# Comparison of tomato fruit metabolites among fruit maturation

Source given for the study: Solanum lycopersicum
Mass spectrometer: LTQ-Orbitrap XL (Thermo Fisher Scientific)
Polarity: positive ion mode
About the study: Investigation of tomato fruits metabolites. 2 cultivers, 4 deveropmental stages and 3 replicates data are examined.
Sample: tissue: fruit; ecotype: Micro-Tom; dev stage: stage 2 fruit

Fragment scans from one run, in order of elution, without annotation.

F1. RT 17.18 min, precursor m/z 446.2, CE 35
[445.8,2.3] [283.8,100.0]

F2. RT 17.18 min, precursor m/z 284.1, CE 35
[283.7,100.0]

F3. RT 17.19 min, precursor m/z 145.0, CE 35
[144.7,100.0]

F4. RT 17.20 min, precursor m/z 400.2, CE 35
[399.9,100.0] [239.0,0.5] [237.9,0.5]

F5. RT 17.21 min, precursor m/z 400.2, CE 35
[399.9,100.0]

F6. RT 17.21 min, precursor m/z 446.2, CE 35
[445.8,3.4] [283.8,100.0]

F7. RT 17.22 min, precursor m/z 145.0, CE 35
[96.9,100.0]

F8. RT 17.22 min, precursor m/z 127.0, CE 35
[126.6,100.0]

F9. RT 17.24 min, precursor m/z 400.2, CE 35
[399.9,100.0] [238.9,0.6] [237.8,0.7]

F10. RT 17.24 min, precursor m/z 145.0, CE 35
[144.6,100.0]

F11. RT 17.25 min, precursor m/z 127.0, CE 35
[126.6,100.0]

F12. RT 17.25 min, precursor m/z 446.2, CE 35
[445.9,9.0] [283.8,100.0]
